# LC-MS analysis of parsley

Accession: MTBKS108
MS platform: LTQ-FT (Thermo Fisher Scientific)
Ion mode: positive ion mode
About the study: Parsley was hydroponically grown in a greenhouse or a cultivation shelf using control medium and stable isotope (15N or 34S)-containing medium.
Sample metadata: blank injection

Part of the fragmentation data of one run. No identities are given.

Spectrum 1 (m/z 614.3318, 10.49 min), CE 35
425.9856:417
545.5113:414
547.0381:744
556.6001:785
570.7540:481
572.6424:434
581.5663:799
589.0013:592
596.2083:986
596.9645:999

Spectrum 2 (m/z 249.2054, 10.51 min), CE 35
101.0059:62
115.0404:278
117.0379:92
172.9584:999
174.8845:51
203.0969:161
208.0017:66
208.9011:92
220.9058:76
231.0174:263

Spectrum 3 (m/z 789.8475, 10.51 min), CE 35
743.8333:999
764.3644:480
775.6357:809

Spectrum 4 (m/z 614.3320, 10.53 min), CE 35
402.3390:231
478.4944:266
545.8868:129
558.8008:143
568.3585:171
574.0287:118
578.8255:103
585.8659:300
596.0241:999
597.0477:418

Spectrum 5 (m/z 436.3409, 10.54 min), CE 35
149.0815:44
279.0184:24
294.3263:23
391.1452:999
394.8990:112
413.6747:30
417.1145:23
418.0679:24
418.9866:21

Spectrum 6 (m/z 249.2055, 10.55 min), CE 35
114.9947:254
116.9832:160
173.1015:999
175.0435:89
193.1371:76
203.1012:94
207.9650:51
208.9034:60
226.9070:52
230.9966:227

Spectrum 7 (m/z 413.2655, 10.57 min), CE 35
159.1885:45
170.8882:51
189.0274:149
191.1812:53
239.2685:56
301.2671:999
366.9509:81
371.7472:63
394.9996:211
395.7314:92

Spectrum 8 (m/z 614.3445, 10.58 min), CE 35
328.3413:231
480.9304:126
504.4603:67
539.3257:57
567.8046:999
571.7581:114
585.5845:203
595.7067:650
600.1658:180
600.8376:176

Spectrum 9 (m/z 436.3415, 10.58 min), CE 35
278.8855:32
376.9521:20
390.8939:999
394.8656:77
418.4162:40
419.2325:22

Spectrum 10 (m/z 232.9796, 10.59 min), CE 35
176.8329:29
191.8383:999
194.9278:35
209.8048:158
215.0864:31
217.9837:139

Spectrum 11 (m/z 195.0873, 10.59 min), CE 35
88.9445:61
133.1369:53
138.0482:999
151.0963:50
153.9527:42
163.0701:25
176.9100:227

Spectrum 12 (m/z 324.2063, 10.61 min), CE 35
212.0067:28
268.1725:999

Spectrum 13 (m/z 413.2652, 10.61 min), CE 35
170.9800:118
188.9573:28
255.2976:37
301.1349:999
339.9105:37
366.9087:119
367.9216:33
372.8855:26
386.0432:61
394.7235:154

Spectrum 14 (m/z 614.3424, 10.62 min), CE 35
246.9167:110
283.3209:115
469.1710:191
524.0069:126
544.4282:57
550.0358:74
572.8952:93
577.9409:177
595.8032:999
596.8649:854

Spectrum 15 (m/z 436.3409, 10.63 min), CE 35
149.0356:43
255.0207:35
278.9596:37
390.4061:137
391.0221:999
394.4138:21
395.1602:34
415.4004:24
418.0215:131

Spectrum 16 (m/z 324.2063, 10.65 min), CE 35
212.1489:39
268.1579:999

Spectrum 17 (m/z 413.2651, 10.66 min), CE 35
171.0566:65
189.0541:50
217.2568:32
255.2724:39
301.1586:999
366.9704:68
370.3301:47
372.0680:79
373.2191:45
395.3350:399

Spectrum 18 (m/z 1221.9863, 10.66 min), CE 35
665.9871:86
766.2804:50
778.1899:79
878.1284:360
890.2446:167
978.0199:320
979.1216:71
990.2235:876
991.1582:119
1090.1787:999

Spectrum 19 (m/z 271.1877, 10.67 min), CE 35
133.0025:193
147.1400:218
155.1011:173
164.9093:155
177.0534:181
211.2056:263
230.0861:194
247.8300:279
253.1630:999
255.0045:385

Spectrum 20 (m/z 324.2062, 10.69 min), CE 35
212.1886:31
268.1436:999

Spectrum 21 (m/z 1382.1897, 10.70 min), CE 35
1353.9158:999

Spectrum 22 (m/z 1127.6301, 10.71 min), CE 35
996.3577:999

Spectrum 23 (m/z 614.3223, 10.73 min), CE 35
456.5084:870
498.7017:75
513.9241:271
568.1116:932
569.0422:806
572.8124:302
579.4984:250
595.5196:999
597.7470:134
599.0989:237

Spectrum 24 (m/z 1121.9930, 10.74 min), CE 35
765.8098:49
767.2936:49
770.3326:77
778.0542:120
878.0867:321
890.0731:375
970.0905:71
990.0552:999
991.1443:106
1103.9730:44

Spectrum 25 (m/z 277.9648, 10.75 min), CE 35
161.0845:23
231.1791:28
235.1513:999
236.2598:129
237.0760:243
249.0906:24
249.8799:44
260.1326:110
265.8244:21
266.9586:30

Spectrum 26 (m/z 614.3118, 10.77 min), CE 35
287.0611:178
464.9788:165
552.1049:44
559.3754:61
569.1409:220
577.9364:104
595.8594:999
596.5324:269
599.7363:170
600.8694:50

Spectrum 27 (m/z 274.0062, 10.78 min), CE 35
199.1043:105
214.1080:114
215.2343:115
229.0181:114
232.9690:999
242.0540:98
246.2490:195
251.0697:386
252.8228:101
256.1240:755

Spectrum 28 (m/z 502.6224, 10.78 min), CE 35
280.9514:513
329.9097:262
341.2115:350
390.9978:295
439.7702:256
443.3135:287
449.2278:319
456.0329:999
484.2803:830
485.0381:758

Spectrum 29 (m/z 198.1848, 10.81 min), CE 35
80.9575:573
83.0040:999
92.8981:432
95.0588:401
97.0839:858
107.0961:623
114.0379:384
121.0394:576
157.0672:505
180.0025:531

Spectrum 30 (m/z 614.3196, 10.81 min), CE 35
356.8940:368
469.3441:215
478.1863:697
486.9030:248
541.8842:706
566.7124:595
568.1048:999
584.7618:475
595.5905:280
596.6917:584

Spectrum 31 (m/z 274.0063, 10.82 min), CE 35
159.1573:161
162.1551:229
191.1427:137
218.1088:243
231.9772:112
232.9844:999
250.9914:182
255.0811:252
256.0390:358
261.8959:135

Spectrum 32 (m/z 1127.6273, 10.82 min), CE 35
794.2625:999

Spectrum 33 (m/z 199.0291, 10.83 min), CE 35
69.0018:187
81.0534:225
83.0263:387
93.0390:182
95.0283:255
96.9388:320
107.0529:183
111.0373:359
121.0224:209
157.8846:999

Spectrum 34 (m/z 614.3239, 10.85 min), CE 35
458.1323:401
568.0585:999
572.8757:592
584.3635:896
585.8746:195
590.6238:288
595.9326:528
596.8552:831
600.0663:455
601.9057:253

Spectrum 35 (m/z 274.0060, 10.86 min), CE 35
171.1183:218
184.0780:228
189.1064:121
228.0943:190
229.8844:139
232.1117:154
232.9871:999
251.2292:111
254.1891:138
256.1732:633

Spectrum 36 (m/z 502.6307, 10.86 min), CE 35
323.0733:192
421.7837:145
455.9048:202
460.9514:137
473.8879:288
474.7686:247
476.7713:197
484.0428:999
485.2709:476
494.4213:147

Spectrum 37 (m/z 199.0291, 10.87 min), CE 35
68.9542:250
80.9849:249
82.9728:389
95.0388:236
97.0388:465
106.9677:242
110.9468:385
121.0158:187
128.0880:164
157.9660:999

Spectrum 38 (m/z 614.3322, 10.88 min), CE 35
524.3954:75
542.6644:55
545.0412:90
547.8008:48
552.8007:149
568.0154:561
572.6877:407
579.1322:265
585.1744:155
595.8536:999

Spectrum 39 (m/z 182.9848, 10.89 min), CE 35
141.8373:999

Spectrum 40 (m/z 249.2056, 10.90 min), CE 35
100.9291:52
114.9120:275
116.9414:140
172.9871:999
174.9381:119
193.1429:74
203.0546:101
208.2629:52
208.9497:64
230.9981:181

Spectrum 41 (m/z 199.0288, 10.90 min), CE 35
68.9624:269
80.9738:250
83.0646:440
94.9648:298
97.0448:436
100.0298:206
106.9876:318
110.9916:423
121.0514:303
157.8453:999

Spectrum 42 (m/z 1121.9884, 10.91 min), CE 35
767.0441:49
777.9683:50
790.4357:62
869.9423:44
878.2762:228
879.1261:51
890.1482:241
990.1006:999
991.1514:107
1008.0437:38

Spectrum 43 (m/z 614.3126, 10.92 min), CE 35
464.2852:607
533.5401:409
552.1498:659
567.9560:478
568.7127:737
570.9102:609
572.9982:548
577.8847:999
590.3892:575
595.6614:777

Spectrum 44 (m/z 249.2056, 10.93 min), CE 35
101.0744:77
114.9165:197
116.9337:104
173.0685:999
174.9641:83
202.9626:84
208.0394:108
208.8562:54
220.9292:105
231.1467:164

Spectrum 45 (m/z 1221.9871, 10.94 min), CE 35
646.0942:57
778.0353:76
866.5262:65
878.0918:209
879.1107:52
890.2474:202
978.1625:316
990.1196:247
1090.1560:999
1091.2334:92

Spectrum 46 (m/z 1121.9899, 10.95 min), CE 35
666.0215:64
746.1000:58
766.2581:42
778.2786:126
790.0768:72
878.1426:329
890.1080:388
990.0828:999
991.2196:167
1060.8293:47

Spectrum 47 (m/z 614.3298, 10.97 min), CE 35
405.2043:230
454.7767:262
568.0722:398
570.9227:301
593.9565:518
594.9492:472
596.0261:676
596.7282:999
604.1247:164
612.0172:306

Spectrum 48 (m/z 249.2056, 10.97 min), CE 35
100.9841:113
114.9070:411
116.9860:147
173.0283:999
174.9432:110
193.1373:56
203.0867:76
208.9420:61
221.0751:85
231.1515:154

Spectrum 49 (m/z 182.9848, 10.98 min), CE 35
141.8496:999

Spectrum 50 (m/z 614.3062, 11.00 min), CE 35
336.0436:89
357.9155:112
567.9614:451
572.7109:171
577.9290:243
585.7022:105
595.8976:999
596.8849:234
600.2013:111
604.9748:171

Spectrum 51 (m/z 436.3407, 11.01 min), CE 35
149.0107:51
260.0071:27
390.9626:999
391.7399:40
394.7892:67
408.2398:25
414.7946:25
418.1375:57

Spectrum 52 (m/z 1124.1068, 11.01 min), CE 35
646.4061:208
879.6338:374
989.8733:299
990.7904:104
992.1893:999
1115.0083:104

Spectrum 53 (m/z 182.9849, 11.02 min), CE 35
141.8674:999

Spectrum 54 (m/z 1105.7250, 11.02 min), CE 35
1087.9062:999

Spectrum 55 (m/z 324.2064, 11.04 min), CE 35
212.1397:30
268.1715:999

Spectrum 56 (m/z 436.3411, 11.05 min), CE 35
149.0119:37
279.1426:34
389.9231:37
391.0380:999
391.9019:22
394.9068:38
418.0370:80
428.1976:27

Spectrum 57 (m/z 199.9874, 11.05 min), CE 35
158.8899:999
181.8936:79

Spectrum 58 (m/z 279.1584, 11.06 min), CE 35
149.0352:190
166.9843:205
204.1526:53
204.9290:999
235.2094:27
237.8027:237
243.2753:45
251.8946:24
260.9987:174

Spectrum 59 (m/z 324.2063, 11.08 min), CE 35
212.1507:31
268.1808:999

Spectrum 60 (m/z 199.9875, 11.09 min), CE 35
158.8254:999
182.0137:62

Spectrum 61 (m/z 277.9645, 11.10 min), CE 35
149.1143:24
177.1456:27
184.0139:34
221.9690:39
231.0762:27
231.9605:26
235.1619:999
250.1229:108
259.2370:87
259.9317:170

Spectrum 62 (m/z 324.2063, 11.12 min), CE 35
212.1123:37
268.1661:999

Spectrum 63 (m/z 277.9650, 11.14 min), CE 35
176.8123:37
179.1523:23
201.1878:24
219.0639:36
235.2417:999
236.1610:186
236.8333:310
249.1227:67
254.8854:25
259.8036:126

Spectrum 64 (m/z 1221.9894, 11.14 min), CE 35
767.3151:61
778.3965:63
878.1932:264
890.2811:153
978.1138:265
979.0265:44
990.1721:582
1070.1331:55
1090.0974:999
1091.1504:124

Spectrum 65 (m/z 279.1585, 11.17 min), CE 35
149.0278:314
166.9380:215
204.8580:999
218.0574:27
221.0758:39
237.1152:92
237.9548:204
251.8920:44
261.0957:239
263.0556:27

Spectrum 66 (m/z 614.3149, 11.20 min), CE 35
232.9580:91
289.0735:88
373.4493:102
546.4252:197
552.5760:490
572.7397:102
586.5201:136
589.0648:109
595.8101:999
596.8923:323

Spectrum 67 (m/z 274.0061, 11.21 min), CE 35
145.0364:79
171.8835:67
186.1888:76
193.7871:73
217.9410:138
228.2150:190
231.9436:74
233.0648:999
258.1578:76
259.7391:70

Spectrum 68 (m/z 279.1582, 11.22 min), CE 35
149.0043:223
167.0437:277
204.8714:999
234.9742:29
235.7917:22
237.7402:275
251.0908:43
252.1087:54
261.0022:197
263.2874:33

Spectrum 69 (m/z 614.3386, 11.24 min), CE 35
507.2145:116
568.8531:305
573.1266:276
578.5262:774
584.1711:999
593.5131:407
596.0133:640
596.7156:491
611.9377:450
614.3316:299

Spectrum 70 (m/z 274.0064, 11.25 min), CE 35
149.1665:99
201.1480:98
217.1353:104
228.0893:276
232.9118:999
250.1956:375
251.0941:171
255.3187:741
256.1260:555
258.1077:121

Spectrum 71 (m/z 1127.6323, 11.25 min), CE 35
1081.4648:641
1109.4225:999

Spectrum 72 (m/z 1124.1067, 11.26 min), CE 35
451.0144:169
738.3658:297
791.2854:135
879.3062:798
880.4504:148
892.1477:59
992.0017:999
1038.5297:322
1074.6692:212

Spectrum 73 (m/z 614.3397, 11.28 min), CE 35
460.2606:112
523.9692:176
526.0163:147
566.4813:78
568.7247:97
573.7263:153
590.3484:190
595.8682:999
597.1006:443
605.8378:93

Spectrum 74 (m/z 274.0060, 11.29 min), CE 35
135.1473:101
163.1115:104
173.1504:170
228.0608:202
232.9045:999
245.9657:158
250.8782:198
255.2241:440
255.9064:716
258.2175:152

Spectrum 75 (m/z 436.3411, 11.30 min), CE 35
149.8700:40
293.2376:27
391.0204:466
391.9498:999
393.8680:47
396.3891:73
401.7691:72
419.0123:202
420.2122:77
426.7747:47

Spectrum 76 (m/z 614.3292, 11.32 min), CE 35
266.1649:158
550.7055:83
556.5942:99
568.1757:477
569.2374:195
573.1974:371
585.8137:232
595.8292:999
596.4557:41
605.8145:97

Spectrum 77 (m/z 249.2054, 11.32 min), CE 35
100.9456:64
114.9453:363
116.9972:130
172.9633:999
174.8278:77
193.0546:64
207.8444:103
208.9631:62
221.0186:75
231.1137:207

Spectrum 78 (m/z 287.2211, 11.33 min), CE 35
124.9992:168
147.0480:341
163.0927:214
199.2206:357
222.9060:257
224.8799:530
241.2025:265
245.7799:862
258.2803:158
269.2461:999

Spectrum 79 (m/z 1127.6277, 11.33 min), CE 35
1071.7228:999
1102.3676:829
1109.9597:388

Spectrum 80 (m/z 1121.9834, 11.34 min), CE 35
589.8973:29
778.1826:287
790.0795:29
878.0708:381
890.1644:207
891.5631:26
990.1559:999
991.3055:67
1104.8228:33
1114.8511:31

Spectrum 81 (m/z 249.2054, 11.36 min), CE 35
114.9609:260
116.9473:85
172.9967:999
175.0510:66
192.9964:96
203.1837:65
208.1355:112
208.9389:55
226.0032:49
231.0928:243

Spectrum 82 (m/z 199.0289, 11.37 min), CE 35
69.0063:255
81.0308:198
83.0402:420
93.0271:192
94.9817:198
96.9867:382
99.8970:212
107.0827:328
111.0062:466
157.9190:999

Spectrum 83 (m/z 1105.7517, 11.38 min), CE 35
1033.6006:592
1087.7124:999
1095.7509:668
1098.2905:421

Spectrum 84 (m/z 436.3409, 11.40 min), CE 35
167.0961:29
279.0093:44
390.9740:999
395.1375:32
417.9531:32

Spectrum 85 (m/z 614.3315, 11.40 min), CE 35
528.8890:999
544.7443:361
553.1659:657
558.1077:464
567.7701:603
595.9340:833
597.6661:314
599.9140:512
602.2249:873
605.8516:578

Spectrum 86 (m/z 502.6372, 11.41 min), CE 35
271.2307:399
414.0617:266
440.2165:265
447.7978:294
473.9433:563
484.0132:487
484.7319:999
489.1250:333
490.1954:333
492.7885:225

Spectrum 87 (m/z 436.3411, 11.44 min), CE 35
149.0826:35
390.9950:999
392.9673:23
394.9217:34
417.6704:33

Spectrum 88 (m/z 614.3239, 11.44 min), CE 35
287.2258:343
357.0490:508
369.0110:247
568.3797:251
572.9209:999
585.3390:675
595.2917:593
596.8859:231
605.7776:292
607.9070:308

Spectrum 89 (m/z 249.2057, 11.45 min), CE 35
100.9117:54
115.0416:271
116.9238:72
172.9500:999
175.0649:83
193.1101:53
203.0647:147
207.9263:59
221.0333:55
231.0564:152

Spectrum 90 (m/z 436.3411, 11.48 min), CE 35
149.0836:54
279.0400:26
375.3424:39
391.0439:999
395.2090:30
408.7147:39
415.3731:32
418.1314:43
419.0634:45

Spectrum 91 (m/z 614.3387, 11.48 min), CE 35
265.1761:189
392.4039:265
488.8441:268
551.0067:97
570.8967:300
572.9855:361
591.1233:396
593.2835:812
596.2327:999
607.7567:251

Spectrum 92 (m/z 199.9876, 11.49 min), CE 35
158.8669:999
182.0452:52

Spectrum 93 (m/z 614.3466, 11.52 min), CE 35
287.0801:319
468.8445:431
550.9304:999
568.1636:525
570.8956:367
578.1456:418
592.6938:705
596.3502:568
602.0982:709
612.7870:561

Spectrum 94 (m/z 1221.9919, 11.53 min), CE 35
778.1357:69
878.1704:174
890.0945:148
970.1317:83
978.0406:269
978.9690:69
990.2109:450
1070.1404:95
1090.1492:999
1091.2548:112

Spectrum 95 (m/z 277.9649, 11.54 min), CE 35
173.1776:36
177.1763:71
220.1713:43
222.1953:40
232.0803:43
233.2071:25
235.2348:999
236.9732:289
259.0957:131
259.9999:192

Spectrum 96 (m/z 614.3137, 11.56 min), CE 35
515.8135:166
550.7876:132
555.7071:183
570.7396:161
573.1189:200
591.6262:169
594.1752:326
595.7430:999
596.9780:284
599.0495:150

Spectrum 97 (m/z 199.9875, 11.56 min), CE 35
158.8447:999
181.9144:62

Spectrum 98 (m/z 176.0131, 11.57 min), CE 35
129.8747:129
133.0764:34
135.0360:682
137.0120:68
147.9588:105
153.0197:187
158.0040:999
159.8791:26

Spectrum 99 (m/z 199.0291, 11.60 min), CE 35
68.9482:257
82.9756:539
93.0462:232
95.1053:252
97.0084:478
107.0437:312
110.9874:504
121.0275:260
128.1721:216
157.8504:999

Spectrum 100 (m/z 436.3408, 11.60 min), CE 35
322.1534:90
391.4017:679
392.1310:999
396.0526:281
397.1510:112
413.9664:115
419.0152:282
419.7696:198
420.4626:78
421.9347:160
